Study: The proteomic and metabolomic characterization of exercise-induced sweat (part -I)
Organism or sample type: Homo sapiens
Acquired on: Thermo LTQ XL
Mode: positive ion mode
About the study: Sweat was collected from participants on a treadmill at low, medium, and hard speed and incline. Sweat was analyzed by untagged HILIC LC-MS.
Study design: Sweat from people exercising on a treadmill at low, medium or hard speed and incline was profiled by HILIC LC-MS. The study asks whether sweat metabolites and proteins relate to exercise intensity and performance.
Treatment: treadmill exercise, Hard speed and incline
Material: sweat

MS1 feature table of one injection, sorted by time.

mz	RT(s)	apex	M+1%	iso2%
83.060	3	1.2e5	-	-
186.901	5	1.1e5	-	-
90.055	9	1.1e5	-	-
195.122	9	1.1e5	-	-
87.091	12	9.9e4	-	-
195.123	14	9.4e4	-	-
83.060	15	1.3e5	-	-
87.092	17	1.3e5	-	-
195.122	18	1.2e5	-	-
90.055	19	1.2e5	-	-
217.103	24	1.3e5	-	-
186.887	25	1.1e5	-	-
73.076	25	9.6e4	-	-
186.885	28	1.3e5	-	-
87.091	29	1.1e5	-	-
74.060	30	1.3e5	-	-
195.123	34	1.1e5	-	-
284.171	37	1.1e5	-	-
168.123	40	1.2e5	-	-
241.185	42	9.2e4	-	-
87.091	42	1.3e5	-	-
277.104	45	1.1e5	-	-
161.032	46	1.2e5	-	-
124.087	46	9.8e4	-	-
90.055	49	9.1e4	-	-
186.866	49	1.3e5	-	-
186.894	50	1.2e5	-	-
271.180	50	9.1e4	-	-
86.096	52	9.6e4	-	-
106.045	53	1.3e5	-	-
81.988	54	1.1e5	-	-
90.055	58	9.1e4	-	-
409.152	59	1.3e5	-	-
86.096	59	1.2e5	-	-
212.149	62	1.3e5	-	-
86.096	62	9.4e4	-	-
90.055	64	1.1e5	-	-
124.086	64	1.3e5	-	-
78.066	65	8.8e4	-	-
212.148	68	1.2e5	-	-
87.091	68	1.2e5	-	-
343.293	71	1.3e5	-	-
73.076	71	8.0e4	-	-
186.876	72	1.3e5	-	-
83.060	74	1.0e5	-	-
74.060	75	1.0e5	-	-
283.050	76	1.3e5	-	-
343.294	79	1.2e5	-	-
90.055	80	1.2e5	-	-
74.060	82	9.6e4	-	-
195.122	82	1.2e5	-	-
79.989	83	1.0e5	-	-
74.060	86	8.7e4	-	-
90.055	89	1.0e5	-	-
74.060	90	1.2e5	-	-
90.055	90	1.1e5	-	-
71.037	90	1.0e5	-	-
186.857	93	1.1e5	-	-
74.060	93	1.3e5	-	-
124.087	94	1.0e5	-	-
104.107	94	1.3e5	-	-
124.087	95	9.9e4	-	-
104.107	96	1.2e5	-	-
104.107	99	9.7e4	-	-
124.087	102	1.2e5	-	-
104.107	102	1.1e5	-	-
73.076	102	9.5e4	-	-
90.054	104	9.4e4	-	-
74.060	110	1.3e5	-	-
139.050	112	1.1e5	-	-
87.091	117	1.2e5	-	-
86.096	118	8.4e4	-	-
104.107	118	1.0e5	-	-
90.054	118	1.3e5	-	-
87.091	119	1.2e5	-	-
75.099	120	9.6e4	-	-
74.060	124	1.2e5	-	-
90.091	128	1.0e5	-	-
87.091	129	9.1e4	-	-
124.087	129	1.1e5	-	-
186.860	129	1.3e5	-	-
124.086	132	1.3e5	-	-
83.060	134	1.0e5	-	-
90.091	134	1.1e5	-	-
124.087	135	8.5e4	-	-
106.086	136	1.3e5	-	-
73.076	136	8.8e4	-	-
87.092	137	1.2e5	-	-
139.050	138	1.1e5	-	-
86.096	138	8.8e4	-	-
87.091	139	1.1e5	-	-
104.107	143	9.4e4	-	-
116.070	144	1.3e5	-	-
87.091	144	1.1e5	-	-
87.092	147	1.2e5	-	-
409.149	149	1.1e5	-	-
90.055	149	9.6e4	-	-
124.086	152	1.3e5	-	-
124.086	156	1.1e5	-	-
87.091	157	1.2e5	-	-
